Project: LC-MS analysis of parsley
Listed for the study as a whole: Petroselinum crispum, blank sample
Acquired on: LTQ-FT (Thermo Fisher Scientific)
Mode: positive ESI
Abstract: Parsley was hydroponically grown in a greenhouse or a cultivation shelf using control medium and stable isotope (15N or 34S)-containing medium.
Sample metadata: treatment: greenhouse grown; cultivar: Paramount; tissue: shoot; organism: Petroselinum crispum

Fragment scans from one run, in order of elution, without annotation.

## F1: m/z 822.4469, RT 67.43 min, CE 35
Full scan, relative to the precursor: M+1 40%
607.3664|999 / 463.3757|248 / 769.2099|181 / 445.4351|134 / 787.1101|68 / 751.4072|67 / 552.9050|45 / 804.3792|42

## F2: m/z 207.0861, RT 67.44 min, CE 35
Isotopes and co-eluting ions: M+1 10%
188.9504|999 / 151.0876|480 / 133.0341|265 / 128.9431|232 / 146.9299|172 / 145.0721|148 / 88.9702|109 / 176.0056|85 / 110.9681|82 / 177.0333|72 / 68.9362|67 / 179.0630|45

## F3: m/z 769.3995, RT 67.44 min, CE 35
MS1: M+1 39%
751.3282|999 / 607.4253|601 / 463.3671|437 / 755.8441|259 / 395.3848|227 / 645.1993|203 / 314.9196|157 / 559.2176|121 / 589.5109|114 / 411.5029|112 / 697.4173|104 / 553.0873|104 / 591.1387|89 / 738.1328|89 / 279.2289|87 / 449.1304|85 / 379.4250|85 / 401.3497|77 / 655.2265|77 / 703.3591|73 / 478.4026|67 / 617.3030|67 / 635.4300|66 / 627.7630|63 / 669.6889|61 / 737.3360|60 / 273.2956|56 / 521.4767|55 / 539.6396|54 / 519.1008|54 / 749.1679|52 / 621.6628|47 / 732.7024|44 / 320.8742|44 / 343.3807|44 / 439.1015|44

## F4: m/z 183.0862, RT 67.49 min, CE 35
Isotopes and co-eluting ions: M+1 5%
164.9599|999 / 146.9580|615 / 128.9992|118 / 68.8837|40

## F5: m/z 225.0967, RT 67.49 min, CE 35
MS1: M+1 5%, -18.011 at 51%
207.0270|999 / 208.9785|383 / 184.0386|279 / 189.0973|155 / 183.2131|134 / 208.0916|108 / 197.0915|103 / 165.0462|95 / 147.0763|92 / 179.0565|87 / 104.8783|63 / 211.0726|43

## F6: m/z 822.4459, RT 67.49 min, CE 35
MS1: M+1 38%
607.4801|999 / 463.3563|450 / 751.3067|216 / 606.8651|145 / 803.7647|118 / 769.4070|113 / 762.7762|99 / 804.3965|98 / 766.5671|91 / 480.4869|88 / 811.1880|87 / 369.3377|80 / 660.3766|74 / 444.0825|72 / 498.3021|64 / 770.0180|61 / 261.1787|60 / 768.2618|59 / 522.6458|59 / 445.1874|59 / 778.5885|46 / 732.8141|44 / 461.2054|44 / 701.9677|43

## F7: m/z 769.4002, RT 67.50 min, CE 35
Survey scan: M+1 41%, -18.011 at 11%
750.9627|999 / 607.4468|789 / 463.4604|243 / 589.4815|208 / 571.5143|188 / 709.0449|170 / 751.5887|162 / 359.1402|152 / 625.6689|140 / 665.0927|138 / 697.4145|126 / 351.0875|114 / 269.1760|106 / 257.1814|103 / 438.2108|102 / 453.4738|102 / 649.0812|91 / 585.5979|89 / 709.7711|83 / 615.3499|79 / 270.8396|79 / 413.3562|76 / 733.4946|73 / 724.8842|67 / 493.2958|59 / 711.2570|57 / 741.5087|56 / 401.4886|48 / 367.0020|44 / 555.3306|40

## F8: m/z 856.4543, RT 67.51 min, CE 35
694.4772|999 / 693.8221|739 / 802.4757|184 / 821.1266|176 / 736.3048|153 / 838.3348|112 / 632.5845|98 / 605.3278|98 / 604.4662|97 / 780.2701|96 / 353.1220|93 / 675.9595|89 / 452.9056|85 / 676.6008|83 / 774.9833|81 / 525.2892|73 / 574.0994|71 / 461.5295|70 / 681.1972|70 / 592.3661|68 / 796.1442|66 / 766.7472|63 / 659.3965|61 / 641.4039|58 / 725.0766|50 / 683.1980|48 / 650.2545|46 / 514.8049|45 / 559.3254|44 / 518.7953|40

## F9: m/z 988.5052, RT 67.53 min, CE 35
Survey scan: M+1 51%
826.3146|999 / 679.4843|550 / 697.2527|126 / 808.4620|109 / 841.1714|90 / 859.2744|80 / 661.4883|57

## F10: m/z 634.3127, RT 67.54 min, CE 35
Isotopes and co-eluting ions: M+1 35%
505.1595|999 / 359.2817|714 / 402.2227|193 / 488.2299|122 / 209.0561|111 / 559.2534|104 / 385.3293|66 / 616.0662|64

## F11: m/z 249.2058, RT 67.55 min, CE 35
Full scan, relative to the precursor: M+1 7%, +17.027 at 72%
173.0129|999 / 114.8837|324 / 231.0745|300 / 116.8727|114 / 175.0724|76 / 100.9575|67 / 191.0802|50 / 189.1285|42

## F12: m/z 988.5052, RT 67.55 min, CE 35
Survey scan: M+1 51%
827.3536|999 / 680.4102|474 / 826.4751|267 / 679.4016|170 / 809.2993|149 / 698.3967|108 / 860.3203|87 / 842.5675|77 / 662.4141|45

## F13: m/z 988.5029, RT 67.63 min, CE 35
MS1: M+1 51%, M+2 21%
826.3199|999 / 679.3670|509 / 808.3687|116 / 697.4117|110 / 841.2654|94 / 859.2900|69 / 970.5068|53 / 661.4313|53

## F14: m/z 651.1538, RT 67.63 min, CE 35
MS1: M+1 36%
270.9972|999 / 519.1315|629 / 565.0031|60 / 433.0627|56

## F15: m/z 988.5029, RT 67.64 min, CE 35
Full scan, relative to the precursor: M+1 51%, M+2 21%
827.4084|999 / 680.4554|460 / 826.4855|355 / 679.4162|204 / 809.4912|123 / 698.5059|105 / 842.4058|104 / 697.5516|89 / 860.4651|74 / 971.4738|47 / 662.5638|44

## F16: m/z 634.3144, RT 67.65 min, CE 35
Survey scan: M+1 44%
505.1917|999 / 359.2783|813 / 402.2184|205 / 209.0072|138 / 385.2546|130 / 488.2889|109 / 559.3200|70 / 313.2251|48 / 263.0896|43 / 274.1389|42 / 327.1889|40 / 616.2101|40

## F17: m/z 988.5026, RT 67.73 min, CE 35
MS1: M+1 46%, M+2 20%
826.3651|999 / 679.4307|505 / 697.4403|124 / 808.3937|114 / 841.4531|77 / 859.2784|67 / 970.4995|50 / 661.4240|47

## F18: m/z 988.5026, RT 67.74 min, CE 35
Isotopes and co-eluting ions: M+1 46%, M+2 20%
827.4865|999 / 680.4120|500 / 826.5168|282 / 679.4032|170 / 809.4944|127 / 698.4750|121 / 860.2671|77 / 971.2263|73 / 842.5133|59 / 697.2581|43 / 662.4244|41 / 914.4926|41

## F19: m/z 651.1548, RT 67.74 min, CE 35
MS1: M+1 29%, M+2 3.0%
271.0426|999 / 519.0971|665 / 565.1017|61 / 433.0244|60

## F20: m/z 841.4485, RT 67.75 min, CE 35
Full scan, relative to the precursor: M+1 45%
679.2980|999 / 590.4442|249 / 661.3788|75 / 558.3561|71 / 787.4166|57 / 752.3207|42

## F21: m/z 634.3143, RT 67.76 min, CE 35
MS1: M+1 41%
505.2473|999 / 359.1725|836 / 402.1758|166 / 559.3031|126 / 385.3551|118 / 488.3214|103 / 209.1320|100 / 616.2264|67 / 195.1090|43 / 313.1913|42

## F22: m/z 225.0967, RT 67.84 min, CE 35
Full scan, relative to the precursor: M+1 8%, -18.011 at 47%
207.0358|999 / 209.0307|275 / 184.0237|251 / 189.0168|195 / 179.0353|130 / 183.1284|127 / 164.9703|114 / 208.0624|102 / 197.0863|69 / 137.1107|45 / 104.9767|41

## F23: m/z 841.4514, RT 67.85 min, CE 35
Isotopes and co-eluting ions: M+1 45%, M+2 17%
679.3089|999 / 590.4417|286 / 661.2820|91 / 558.4849|85 / 787.4876|76 / 805.3931|74 / 752.3091|42

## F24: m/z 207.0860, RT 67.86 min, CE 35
177.0204|999 / 188.9434|672 / 148.9863|209 / 151.0655|191 / 128.8609|116 / 133.0175|87 / 146.8984|81 / 178.9458|69 / 144.9462|69 / 176.1742|58

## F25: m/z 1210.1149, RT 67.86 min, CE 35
1054.2471|999 / 940.7297|753 / 557.1256|736 / 410.2697|662 / 883.5040|655 / 1165.3188|415 / 1055.4644|403 / 787.3137|326 / 1037.5317|311 / 657.0443|310 / 1056.5485|274 / 753.1256|264 / 735.7439|250 / 1105.4895|231 / 885.1143|230 / 654.1286|225 / 1048.3585|219 / 1029.2053|215 / 462.2291|175 / 1001.7810|169 / 1007.8967|161 / 1046.3575|161 / 983.6031|149 / 1107.0417|140 / 824.8896|130 / 1047.1021|111 / 558.6092|100

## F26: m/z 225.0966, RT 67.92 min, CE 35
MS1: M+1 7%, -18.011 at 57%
206.9922|999 / 208.9659|280 / 189.1069|238 / 183.8468|185 / 179.0836|171 / 165.1020|107 / 182.9557|95 / 208.0004|68 / 104.9560|67 / 147.0345|65 / 197.1791|47

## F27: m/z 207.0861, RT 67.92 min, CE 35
177.0233|999 / 189.0605|623 / 151.0467|169 / 148.9658|157 / 128.9318|100 / 146.8704|82 / 133.0127|81 / 145.0257|70 / 179.0202|55

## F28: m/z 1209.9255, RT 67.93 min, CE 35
1190.8582|999 / 660.3724|805 / 1047.2098|736 / 672.0423|515 / 1159.6841|481 / 771.2632|465 / 567.0706|433 / 1036.5271|428 / 1054.2833|428 / 522.8270|368 / 632.0242|364 / 1193.5471|249 / 865.9822|240 / 1080.1266|234 / 519.0828|210 / 610.5366|199 / 737.9633|199 / 1049.9458|174 / 544.5775|172 / 821.6252|158 / 885.3368|147 / 916.1897|146

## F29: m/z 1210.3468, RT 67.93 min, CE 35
1054.5325|999 / 1163.4233|931 / 1103.1211|911 / 410.3568|890 / 1035.8280|620 / 837.3292|471 / 1154.7273|397 / 1055.6565|375 / 1155.3962|316 / 1181.2053|306 / 812.1127|301 / 753.4015|289 / 1137.8486|247 / 1183.5511|247 / 1129.0543|240 / 1189.7739|239 / 490.7952|207 / 557.5266|194 / 411.1928|186 / 771.6324|167 / 759.5301|145 / 1047.3916|145 / 1130.0916|138 / 1037.2239|105 / 884.2999|105 / 1165.5636|82 / 815.3757|81 / 450.2388|74 / 610.5811|66

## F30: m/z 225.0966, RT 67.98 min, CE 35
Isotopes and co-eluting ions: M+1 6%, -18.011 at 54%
206.9786|999 / 209.0589|269 / 189.1348|268 / 183.9938|229 / 179.0672|168 / 182.9428|143 / 208.0954|113 / 147.0403|101 / 165.0167|100 / 105.0678|86 / 197.1123|80

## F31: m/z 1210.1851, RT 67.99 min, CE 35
1102.8656|999 / 1120.6687|885 / 950.2371|593 / 1163.0942|552 / 1055.5970|521 / 1047.3411|488 / 622.9115|369 / 885.9812|350 / 754.4515|331 / 1046.5087|301 / 1168.5217|290 / 1183.8297|288 / 1173.5353|249 / 1191.7195|247 / 1054.4840|207 / 1129.4236|199 / 1080.3751|197 / 812.1646|183 / 884.7543|180 / 679.6872|167 / 724.0601|158 / 1036.2490|157 / 807.3021|157 / 1001.4541|156 / 999.7192|136 / 847.9139|130 / 918.1362|116 / 542.5109|107 / 410.4018|106 / 730.5353|96 / 889.7421|96 / 1049.2643|86

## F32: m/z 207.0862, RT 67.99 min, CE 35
176.9652|999 / 188.9852|708 / 148.9583|169 / 151.0618|166 / 129.0589|100 / 132.9426|80 / 145.0003|72 / 146.9527|67 / 179.0470|59 / 110.9580|41

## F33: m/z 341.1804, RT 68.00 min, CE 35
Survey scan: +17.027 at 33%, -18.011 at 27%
323.1730|999 / 134.9779|47 / 121.0530|40

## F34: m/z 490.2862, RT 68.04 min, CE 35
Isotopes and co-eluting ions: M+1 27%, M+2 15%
365.0092|999

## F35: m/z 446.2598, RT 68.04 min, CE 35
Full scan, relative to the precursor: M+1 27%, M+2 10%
321.1248|999 / 429.0266|462 / 428.1435|185 / 410.2149|111 / 410.8926|102 / 430.1338|45 / 299.2716|42

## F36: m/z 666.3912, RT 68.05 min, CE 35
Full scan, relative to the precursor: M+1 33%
541.0566|999 / 278.9462|140 / 235.0189|124 / 190.9905|113 / 323.0939|88 / 499.0627|82 / 367.0493|73 / 540.4203|48

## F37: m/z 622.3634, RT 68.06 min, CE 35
497.1252|999 / 235.0766|129 / 191.0032|118 / 496.4974|99 / 455.1608|86 / 279.1451|58 / 322.9593|55

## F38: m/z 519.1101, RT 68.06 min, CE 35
271.1470|999 / 433.1071|219 / 475.1840|41

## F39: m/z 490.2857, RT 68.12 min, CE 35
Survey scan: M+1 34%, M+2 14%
365.1689|999

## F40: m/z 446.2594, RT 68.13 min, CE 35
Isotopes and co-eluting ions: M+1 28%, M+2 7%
321.0652|999 / 427.9077|133 / 410.8088|106 / 410.0857|103 / 429.3687|59
